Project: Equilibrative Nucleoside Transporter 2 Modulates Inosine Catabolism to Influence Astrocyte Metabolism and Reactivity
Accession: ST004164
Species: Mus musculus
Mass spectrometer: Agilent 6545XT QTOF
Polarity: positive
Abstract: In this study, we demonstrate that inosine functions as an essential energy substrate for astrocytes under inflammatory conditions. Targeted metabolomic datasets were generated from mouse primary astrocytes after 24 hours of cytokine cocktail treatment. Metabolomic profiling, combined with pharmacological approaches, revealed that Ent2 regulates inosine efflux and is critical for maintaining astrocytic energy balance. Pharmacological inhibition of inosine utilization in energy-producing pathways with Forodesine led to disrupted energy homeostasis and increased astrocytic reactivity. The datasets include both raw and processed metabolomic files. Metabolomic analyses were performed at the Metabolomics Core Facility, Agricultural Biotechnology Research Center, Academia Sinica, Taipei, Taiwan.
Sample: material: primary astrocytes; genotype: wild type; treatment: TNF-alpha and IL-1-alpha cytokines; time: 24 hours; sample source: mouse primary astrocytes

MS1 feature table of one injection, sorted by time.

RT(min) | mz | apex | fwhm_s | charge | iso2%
0.12 | 449.357 | 3.0e2 | 3 | - | -
0.15 | 155.070 | 3.5e2 | 5 | - | -
0.15 | 109.064 | 3.0e2 | 4 | - | -
0.17 | 96.080 | 3.6e2 | 6 | - | -
0.17 | 157.974 | 3.1e2 | 3 | - | -
0.20 | 112.076 | 3.5e2 | 6 | - | -
0.20 | 126.022 | 3.0e2 | 8 | - | -
0.23 | 153.091 | 3.3e2 | 5 | - | -
0.23 | 78.956 | 2.9e2 | 7 | - | -
0.24 | 79.054 | 3.2e2 | 13 | - | -
0.25 | 195.138 | 4.0e2 | 36 | - | -
0.25 | 157.975 | 3.8e2 | 27 | - | -
0.25 | 184.180 | 3.3e2 | 4 | - | -
0.27 | 97.065 | 6.3e2 | 9 | - | -
0.29 | 142.122 | 2.6e2 | 4 | - | -
0.29 | 127.074 | 2.5e2 | 4 | - | -
0.33 | 115.076 | 3.8e2 | 14 | - | -
0.33 | 96.080 | 3.2e2 | 3 | - | -
0.35 | 217.104 | 3.5e2 | 9 | - | -
0.37 | 447.343 | 2.7e2 | 8 | - | -
0.38 | 142.035 | 3.7e2 | 22 | - | -
0.38 | 425.362 | 3.6e2 | 10 | - | -
0.41 | 112.077 | 3.8e2 | 4 | - | -
0.41 | 169.133 | 3.0e2 | 3 | - | -
0.41 | 108.080 | 2.4e2 | 4 | - | -
0.42 | 183.102 | 2.7e2 | 2 | - | -
0.43 | 95.060 | 2.8e2 | 4 | - | -
0.43 | 483.413 | 3.0e2 | 5 | - | -
0.45 | 109.101 | 3.8e2 | 19 | - | -
0.46 | 169.086 | 4.1e2 | 26 | - | -
0.47 | 127.075 | 3.3e2 | 6 | - | -
0.48 | 180.979 | 3.8e2 | 10 | - | -
0.48 | 274.910 | 3.8e2 | 34 | - | -
0.49 | 168.945 | 2.7e2 | 5 | - | -
0.50 | 96.080 | 4.1e2 | 7 | - | -
0.51 | 196.169 | 5.3e2 | 45 | - | -
0.51 | 118.122 | 3.8e2 | 30 | - | -
0.51 | 101.060 | 3.5e2 | 3 | - | -
0.51 | 449.358 | 2.9e2 | 5 | - | -
0.52 | 483.413 | 3.1e2 | 4 | - | -
0.53 | 95.060 | 2.7e2 | 5 | - | -
0.54 | 142.122 | 2.8e2 | 8 | - | -
0.54 | 447.344 | 2.7e2 | 13 | - | -
0.56 | 146.926 | 3.0e2 | 6 | - | -
0.59 | 101.008 | 3.3e2 | 16 | - | -
0.59 | 180.101 | 3.0e2 | 7 | - | -
0.59 | 169.133 | 2.5e2 | 4 | - | -
0.61 | 101.060 | 3.6e2 | 11 | - | -
0.63 | 184.180 | 3.6e2 | 7 | - | -
0.63 | 112.076 | 3.4e2 | 15 | - | -
0.64 | 97.065 | 6.9e2 | 10 | - | -
0.65 | 82.065 | 3.9e2 | 5 | - | -
0.66 | 140.002 | 3.5e2 | 23 | - | -
0.66 | 79.054 | 3.0e2 | 13 | - | -
0.67 | 217.104 | 3.3e2 | 11 | - | -
0.67 | 183.102 | 2.8e2 | 7 | - | -
0.68 | 143.019 | 3.8e2 | 18 | - | -
0.68 | 109.101 | 3.6e2 | 13 | - | -
0.70 | 153.138 | 3.6e2 | 11 | - | -
0.73 | 199.192 | 3.1e2 | 11 | - | -
0.73 | 157.975 | 3.1e2 | 4 | - | -
0.74 | 107.086 | 2.4e2 | 7 | - | -
0.75 | 142.035 | 3.0e2 | 7 | - | -
0.76 | 97.065 | 6.1e2 | 6 | - | -
0.77 | 96.080 | 2.9e2 | 6 | - | -
0.78 | 125.025 | 3.2e2 | 17 | - | -
0.80 | 752.403 | 8.0e2 | 2 | - | -
0.81 | 77.038 | 4.4e2 | 26 | - | -
0.82 | 485.289 | 9.2e2 | 2 | - | -
0.82 | 576.301 | 7.0e2 | 2 | - | -
0.82 | 628.192 | 6.7e2 | 3 | - | -
0.82 | 228.194 | 5.1e2 | 5 | - | -
0.82 | 93.070 | 4.8e2 | 7 | - | -
0.82 | 445.119 | 4.5e2 | 2 | - | -
0.82 | 330.300 | 4.3e2 | 2 | - | -
0.83 | 437.193 | 1.2e3 | 1 | - | -
0.83 | 91.054 | 9.5e2 | 3 | - | -
0.83 | 297.082 | 8.7e2 | 2 | - | -
0.83 | 392.253 | 7.5e2 | 2 | - | -
0.83 | 562.323 | 7.2e2 | 2 | - | -
0.83 | 518.298 | 6.6e2 | 2 | - | -
0.83 | 107.086 | 5.3e2 | 3 | - | -
0.84 | 719.929 | 1.1e3 | 12 | - | -
0.84 | 840.905 | 8.4e2 | 11 | - | -
0.84 | 957.887 | 8.3e2 | 18 | - | -
0.84 | 838.908 | 7.6e2 | 19 | - | -
0.84 | 725.920 | 7.4e2 | 19 | - | -
0.84 | 253.996 | 7.2e2 | 20 | - | -
0.84 | 955.890 | 6.8e2 | 18 | - | -
0.84 | 606.940 | 6.6e2 | 12 | - | -
0.84 | 959.884 | 6.2e2 | 14 | - | -
0.84 | 1072.872 | 6.0e2 | 14 | - | -
0.84 | 602.946 | 5.7e2 | 18 | - | -
0.84 | 502.372 | 5.6e2 | 2 | - | -
0.84 | 458.347 | 4.8e2 | 2 | - | -
0.84 | 842.902 | 4.0e2 | 14 | - | -
0.84 | 295.117 | 3.6e2 | 2 | - | -
0.85 | 251.999 | 1.1e3 | 19 | - | -
0.85 | 604.944 | 1.0e3 | 10 | - | -
0.85 | 489.958 | 8.6e2 | 8 | - | -
0.85 | 1191.851 | 3.6e2 | 8 | - | -
0.86 | 387.192 | 1.0e3 | 3 | - | -
0.86 | 1074.869 | 8.6e2 | 10 | - | -
0.86 | 1078.864 | 3.0e2 | 5 | - | -
0.87 | 102.128 | 3.9e2 | 4 | - | -
0.88 | 836.911 | 3.5e2 | 7 | - | -
0.88 | 1076.867 | 5.5e2 | 18 | - | -
0.89 | 138.127 | 4.1e2 | 3 | - | -
0.90 | 190.126 | 4.5e2 | 4 | - | -
0.92 | 372.976 | 7.9e2 | 19 | - | -
0.93 | 432.279 | 6.7e2 | 2 | - | -
0.93 | 273.166 | 6.1e2 | 2 | - | -
0.93 | 226.180 | 3.5e2 | 2 | - | -
0.93 | 85.910 | 2.7e2 | 3 | - | -
0.95 | 349.182 | 4.2e2 | 2 | - | -
0.96 | 124.024 | 1.1e3 | 5 | - | -
0.96 | 82.998 | 1.0e3 | 7 | - | -
0.96 | 305.157 | 1.0e3 | 6 | - | -
0.96 | 104.107 | 8.2e2 | 12 | - | -
0.96 | 143.018 | 5.3e2 | 4 | - | -
0.96 | 158.996 | 4.9e2 | 5 | - | -
0.96 | 179.937 | 3.5e2 | 5 | - | -
0.97 | 215.125 | 9.8e2 | 10 | - | -
0.97 | 101.008 | 6.5e2 | 3 | - | -
0.97 | 124.076 | 4.7e2 | 12 | - | -
0.97 | 163.959 | 3.8e2 | 3 | - | -
0.97 | 112.095 | 2.9e2 | 3 | - | -
0.98 | 194.117 | 1.1e3 | 10 | - | -
0.98 | 129.102 | 6.4e2 | 15 | - | -
0.98 | 141.110 | 6.2e2 | 8 | - | -
0.98 | 138.910 | 3.5e2 | 5 | - | -
0.98 | 434.312 | 5.5e2 | 8 | - | -
0.98 | 146.165 | 4.8e2 | 8 | - | -
0.98 | 81.070 | 4.6e2 | 4 | - | -
0.98 | 72.081 | 3.3e2 | 6 | - | -
0.99 | 473.264 | 7.1e2 | 10 | - | -
0.99 | 77.038 | 3.4e2 | 5 | - | -
1.00 | 112.076 | 2.8e2 | 5 | - | -
1.01 | 105.954 | 4.0e2 | 17 | - | -
1.03 | 203.222 | 6.9e2 | 7 | - | -
1.03 | 129.138 | 5.3e2 | 8 | - | -
1.03 | 139.094 | 3.2e2 | 4 | - | -
1.03 | 227.184 | 6.2e2 | 6 | - | -
1.04 | 387.192 | 3.3e2 | 5 | - | -
1.05 | 118.122 | 3.2e2 | 12 | - | -
1.08 | 158.165 | 3.1e2 | 6 | - | -
1.10 | 134.118 | 5.7e2 | 12 | - | -
1.11 | 172.133 | 8.5e2 | 13 | - | -
1.11 | 388.253 | 7.6e2 | 2 | - | -
1.11 | 300.201 | 6.6e2 | 3 | - | -
1.11 | 216.123 | 3.4e2 | 5 | - | -
1.11 | 87.044 | 2.9e2 | 7 | - | -
1.12 | 344.227 | 9.3e2 | 3 | - | -
1.12 | 202.179 | 8.7e2 | 3 | - | -
1.12 | 432.279 | 5.6e2 | 2 | - | -
1.13 | 327.200 | 7.2e2 | 3 | - | -
1.13 | 315.994 | 5.3e2 | 7 | - | -
1.13 | 177.112 | 5.3e2 | 10 | - | -
1.13 | 316.987 | 4.4e2 | 3 | - | -
1.13 | 187.053 | 7.5e2 | 3 | - | -
1.13 | 157.096 | 5.6e2 | 2 | - | -
1.13 | 368.016 | 4.1e2 | 2 | - | -
1.13 | 139.091 | 3.4e2 | 2 | - | -
1.14 | 226.179 | 8.3e2 | 2 | - | -
1.14 | 208.155 | 7.1e2 | 4 | - | -
1.14 | 222.112 | 4.0e2 | 12 | - | -
1.17 | 139.051 | 4.6e2 | 8 | - | -
1.19 | 387.192 | 2.7e2 | 4 | - | -
1.20 | 444.402 | 2.8e2 | 3 | - | -
1.21 | 155.107 | 3.6e2 | 12 | - | -
1.21 | 434.312 | 3.4e2 | 9 | - | -
1.22 | 167.107 | 1.2e3 | 11 | - | -
1.22 | 195.137 | 1.0e3 | 4 | - | -
1.22 | 726.881 | 9.8e2 | 9 | - | -
1.22 | 728.878 | 9.3e2 | 9 | - | -
1.22 | 101.060 | 6.5e2 | 46 | - | -
1.22 | 730.875 | 4.8e2 | 8 | - | -
1.22 | 377.930 | 3.0e2 | 5 | - | -
1.22 | 840.905 | 3.0e2 | 5 | - | -
1.22 | 955.891 | 2.8e2 | 5 | - | -
1.22 | 733.833 | 2.8e2 | 6 | - | -
1.23 | 373.937 | 1.1e3 | 6 | - | -
1.23 | 375.934 | 8.9e2 | 6 | - | -
1.23 | 208.169 | 6.2e2 | 4 | - | -
1.23 | 724.883 | 5.4e2 | 6 | - | -
1.23 | 391.908 | 5.2e2 | 5 | - | -
1.23 | 141.969 | 5.1e2 | 7 | - | -
1.23 | 389.911 | 4.7e2 | 5 | - | -
1.23 | 749.808 | 3.6e2 | 3 | - | -
1.23 | 606.941 | 3.5e2 | 5 | - | -
1.23 | 602.946 | 2.9e2 | 2 | - | -
1.23 | 95.086 | 1.1e3 | 29 | - | -
1.23 | 387.101 | 9.0e2 | 4 | - | -
1.23 | 59.049 | 7.4e2 | 8 | - | -
1.23 | 93.070 | 6.2e2 | 31 | - | -
1.23 | 490.919 | 6.0e2 | 8 | - | -
1.23 | 317.174 | 3.8e2 | 2 | - | -
1.23 | 742.855 | 3.7e2 | 4 | - | -
1.23 | 725.920 | 3.7e2 | 4 | - | -
1.23 | 731.836 | 3.6e2 | 9 | - | -
1.24 | 134.096 | 1.2e3 | 6 | - | -
1.24 | 492.917 | 5.8e2 | 10 | - | -
1.24 | 166.122 | 5.6e2 | 4 | - | -
1.24 | 213.146 | 4.9e2 | 4 | - | -
1.24 | 210.149 | 4.8e2 | 4 | - | -
1.24 | 144.081 | 4.0e2 | 3 | - | -
1.24 | 190.158 | 3.7e2 | 3 | - | -
1.24 | 747.811 | 3.7e2 | 3 | - | -
1.24 | 240.195 | 3.7e2 | 4 | - | -
1.24 | 394.865 | 3.6e2 | 2 | - | -
1.24 | 508.890 | 3.3e2 | 4 | - | -
1.24 | 494.914 | 3.2e2 | 4 | - | -
1.25 | 212.143 | 9.9e2 | 5 | - | -
1.25 | 178.122 | 9.0e2 | 5 | - | -
1.25 | 226.158 | 8.0e2 | 5 | - | -
1.25 | 180.138 | 6.5e2 | 4 | - | -
1.25 | 181.123 | 6.5e2 | 6 | - | -
1.25 | 161.107 | 5.8e2 | 4 | - | -
1.25 | 147.092 | 4.8e2 | 3 | - | -
1.25 | 684.199 | 4.2e2 | 4 | - | -
1.25 | 209.154 | 4.0e2 | 7 | - | -
1.25 | 491.357 | 3.5e2 | 4 | - | -
1.25 | 92.050 | 3.3e2 | 3 | - | -
1.25 | 758.218 | 3.0e2 | 2 | - | -
1.26 | 139.076 | 1.2e3 | 6 | - | -
1.26 | 288.289 | 1.1e3 | 8 | - | -
1.26 | 114.091 | 9.5e2 | 6 | - | -
1.26 | 140.107 | 7.6e2 | 4 | - | -
1.26 | 248.052 | 6.3e2 | 4 | - | -
1.26 | 135.104 | 5.9e2 | 4 | - | -
1.26 | 84.003 | 5.3e2 | 4 | - | -
1.26 | 227.157 | 4.9e2 | 4 | - | -
1.26 | 164.107 | 4.9e2 | 4 | - | -
1.26 | 211.133 | 4.9e2 | 22 | - | -
1.26 | 172.112 | 4.5e2 | 4 | - | -
1.26 | 90.091 | 4.5e2 | 6 | - | -
1.26 | 346.124 | 4.1e2 | 2 | - | -
1.26 | 165.091 | 4.1e2 | 4 | - | -
1.26 | 118.978 | 4.0e2 | 5 | - | -
1.26 | 204.139 | 3.7e2 | 3 | - | -
1.26 | 220.170 | 3.1e2 | 3 | - | -
1.26 | 149.133 | 3.0e2 | 4 | - | -
1.26 | 248.236 | 2.3e2 | 3 | - | -
1.27 | 237.195 | 1.2e3 | 4 | - | -
1.27 | 182.153 | 1.1e3 | 5 | - | -
1.27 | 109.101 | 9.3e2 | 8 | - | -
1.27 | 235.018 | 7.7e2 | 6 | - | -
1.27 | 101.071 | 7.2e2 | 4 | - | -
1.27 | 180.102 | 7.0e2 | 8 | - | -
1.27 | 124.111 | 6.7e2 | 4 | - | -
1.27 | 157.943 | 6.5e2 | 5 | - | -
1.27 | 198.127 | 5.9e2 | 4 | - | -
1.27 | 55.054 | 5.8e2 | 7 | - | -
1.27 | 55.989 | 5.6e2 | 4 | - | -
1.27 | 172.096 | 5.3e2 | 4 | - | -
1.27 | 168.137 | 5.2e2 | 5 | - | -
1.27 | 191.154 | 5.0e2 | 3 | - | -
1.27 | 198.185 | 4.4e2 | 4 | - | -
1.27 | 205.134 | 4.0e2 | 4 | - | -
1.27 | 175.123 | 3.4e2 | 4 | - | -
1.27 | 203.976 | 2.9e2 | 3 | - | -
1.27 | 279.157 | 2.8e2 | 5 | - | -
1.28 | 70.029 | 9.9e2 | 3 | - | -
1.28 | 216.123 | 9.7e2 | 3 | - | -
1.28 | 128.106 | 9.5e2 | 3 | - | -
1.28 | 236.165 | 9.2e2 | 6 | - | -
1.28 | 153.091 | 7.4e2 | 14 | - | -
1.28 | 214.144 | 7.3e2 | 5 | - | -
1.28 | 134.118 | 6.9e2 | 5 | - | -
1.28 | 109.076 | 6.8e2 | 40 | - | -
1.28 | 238.181 | 5.2e2 | 4 | - | -
1.28 | 176.875 | 4.9e2 | 12 | - | -
1.28 | 141.091 | 4.7e2 | 30 | - | -
1.28 | 184.132 | 4.5e2 | 4 | - | -
1.28 | 212.164 | 4.5e2 | 5 | - | -
1.28 | 222.149 | 3.7e2 | 5 | - | -
1.28 | 210.185 | 3.6e2 | 3 | - | -
1.28 | 316.320 | 3.5e2 | 7 | - | -
1.28 | 267.152 | 3.3e2 | 2 | - | -
1.28 | 193.122 | 3.0e2 | 6 | - | -
1.28 | 155.081 | 2.9e2 | 2 | - | -
1.28 | 252.159 | 2.6e2 | 3 | - | -
1.28 | 96.044 | 1.0e3 | 3 | - | -
1.28 | 110.060 | 9.6e2 | 5 | - | -
1.28 | 130.086 | 9.0e2 | 3 | - | -
1.28 | 96.069 | 8.9e2 | 3 | - | -
1.28 | 102.091 | 8.7e2 | 4 | - | -
1.28 | 115.076 | 7.8e2 | 10 | - | -
1.28 | 94.065 | 6.9e2 | 6 | - | -
1.28 | 99.044 | 6.4e2 | 36 | - | -
1.28 | 96.081 | 5.9e2 | 10 | - | -
1.28 | 226.143 | 5.8e2 | 4 | - | -
1.28 | 95.060 | 5.7e2 | 10 | - | -
1.28 | 110.096 | 5.4e2 | 6 | - | -
1.28 | 306.242 | 5.1e2 | 2 | - | -
1.28 | 126.091 | 5.1e2 | 5 | - | -
1.28 | 166.086 | 4.7e2 | 5 | - | -
1.28 | 168.103 | 4.6e2 | 7 | - | -
1.28 | 186.112 | 4.1e2 | 5 | - | -
1.28 | 265.137 | 3.8e2 | 4 | - | -
1.28 | 171.987 | 3.6e2 | 4 | - | -
1.28 | 255.195 | 3.5e2 | 8 | - | -
1.28 | 242.137 | 3.0e2 | 2 | - | -
1.29 | 283.949 | 1.2e3 | 2 | - | -
1.29 | 99.055 | 1.1e3 | 3 | - | -
1.29 | 140.071 | 1.1e3 | 2 | - | -
1.29 | 343.295 | 1.1e3 | 2 | - | -
1.29 | 383.988 | 9.5e2 | 2 | - | -
1.29 | 112.076 | 9.3e2 | 5 | - | -
1.29 | 87.044 | 8.5e2 | 3 | - | -
1.29 | 113.060 | 7.6e2 | 12 | - | -
1.29 | 169.133 | 7.6e2 | 3 | - | -
1.29 | 82.029 | 7.2e2 | 2 | - | -
1.29 | 250.990 | 6.3e2 | 4 | - | -
1.29 | 158.027 | 5.9e2 | 2 | - | -
1.29 | 253.179 | 5.4e2 | 3 | - | -
1.29 | 100.952 | 5.0e2 | 3 | - | -
1.30 | 171.149 | 1.2e3 | 2 | - | -
1.30 | 168.065 | 9.9e2 | 2 | - | -
1.30 | 114.058 | 8.1e2 | 2 | - | -
1.30 | 152.103 | 7.6e2 | 2 | - | -
1.30 | 127.086 | 5.6e2 | 2 | - | -
1.30 | 310.221 | 5.3e2 | 2 | - | -
1.30 | 483.024 | 3.6e2 | 2 | - | -
1.31 | 453.343 | 1.2e3 | 2 | - | -
1.31 | 119.035 | 1.1e3 | 2 | - | -
1.31 | 182.190 | 7.2e2 | 3 | - | -
1.31 | 163.043 | 6.9e2 | 2 | - | -
1.31 | 113.071 | 5.4e2 | 2 | - | -
1.32 | 148.133 | 9.5e2 | 3 | - | -
1.33 | 290.931 | 8.1e2 | 2 | - | -
1.33 | 267.146 | 6.6e2 | 4 | - | -
1.33 | 285.097 | 6.2e2 | 3 | - | -
1.33 | 85.910 | 4.3e2 | 56 | - | -
1.33 | 185.117 | 3.4e2 | 11 | - | -
1.33 | 251.125 | 8.4e2 | 4 | - | -
1.33 | 227.127 | 6.0e2 | 6 | - | -
1.33 | 100.039 | 4.8e2 | 4 | - | -
1.33 | 146.925 | 3.7e2 | 6 | - | -
1.33 | 282.191 | 3.3e2 | 2 | - | -
1.34 | 169.086 | 1.2e3 | 10 | - | -
1.34 | 253.202 | 1.1e3 | 5 | - | -
1.34 | 267.120 | 6.3e2 | 6 | - | -
1.34 | 413.265 | 2.9e2 | 2 | - | -
1.34 | 241.002 | 2.8e2 | 8 | - | -
1.35 | 160.901 | 9.1e2 | 36 | - | -
1.35 | 132.065 | 6.2e2 | 5 | - | -
1.35 | 251.981 | 4.0e2 | 13 | - | -
1.35 | 171.101 | 3.7e2 | 9 | - | -
1.36 | 213.103 | 5.7e2 | 8 | - | -
1.36 | 283.115 | 3.0e2 | 3 | - | -
1.37 | 175.053 | 1.0e3 | 4 | - | -
1.37 | 269.159 | 4.9e2 | 5 | - | -
1.37 | 209.155 | 7.2e2 | 6 | - | -
1.38 | 163.148 | 6.1e2 | 4 | - | -
1.38 | 181.159 | 5.8e2 | 2 | - | -
1.38 | 55.054 | 5.1e2 | 31 | - | -
1.38 | 180.175 | 4.8e2 | 2 | - | -
1.38 | 83.085 | 3.9e2 | 16 | - | -
1.39 | 174.076 | 3.9e2 | 5 | - | -
1.39 | 318.939 | 3.4e2 | 11 | - | -
1.40 | 193.122 | 4.0e2 | 8 | - | -
1.40 | 239.127 | 2.9e2 | 6 | - | -
1.41 | 182.114 | 3.7e2 | 6 | - | -
1.41 | 172.132 | 3.7e2 | 6 | - | -
1.42 | 195.099 | 8.9e2 | 5 | - | -
1.42 | 74.060 | 4.9e2 | 7 | - | -
1.42 | 211.119 | 3.2e2 | 4 | - | -
1.42 | 151.094 | 3.2e2 | 6 | - | -
1.42 | 247.115 | 2.8e2 | 5 | - | -
1.42 | 141.065 | 2.7e2 | 6 | - | -
1.43 | 183.102 | 5.9e2 | 44 | - | -
1.43 | 155.107 | 5.0e2 | 18 | - | -
1.43 | 152.107 | 3.1e2 | 7 | - | -
1.43 | 185.118 | 2.6e2 | 2 | - | -
1.44 | 225.132 | 7.7e2 | 17 | - | -
1.45 | 127.112 | 5.6e2 | 4 | - | -
1.45 | 277.085 | 3.2e2 | 2 | - | -
1.45 | 135.081 | 3.0e2 | 3 | - | -
1.46 | 252.157 | 8.1e2 | 5 | - | -
1.46 | 124.025 | 5.4e2 | 41 | - | -
1.46 | 347.036 | 4.1e2 | 5 | - | -
1.46 | 308.138 | 2.8e2 | 2 | - | -
1.46 | 203.090 | 2.6e2 | 3 | - | -
1.47 | 166.086 | 5.0e2 | 21 | - | -
1.47 | 190.993 | 4.8e2 | 6 | - | -
1.47 | 250.987 | 3.3e2 | 5 | - | -
1.47 | 146.926 | 3.1e2 | 3 | - | -
1.47 | 157.169 | 4.9e2 | 30 | - | -
1.47 | 404.087 | 4.5e2 | 4 | - | -
1.48 | 100.076 | 1.2e3 | 12 | - | -
1.48 | 111.080 | 9.3e2 | 4 | - | -
1.48 | 283.949 | 8.3e2 | 6 | - | -
1.48 | 95.060 | 4.6e2 | 26 | - | -
1.48 | 449.358 | 3.5e2 | 27 | - | -
1.48 | 73.084 | 3.5e2 | 7 | - | -
1.48 | 336.975 | 3.2e2 | 4 | - | -
1.49 | 111.044 | 8.2e2 | 11 | - | -
1.49 | 134.081 | 7.8e2 | 9 | - | -
1.49 | 263.012 | 3.5e2 | 4 | - | -
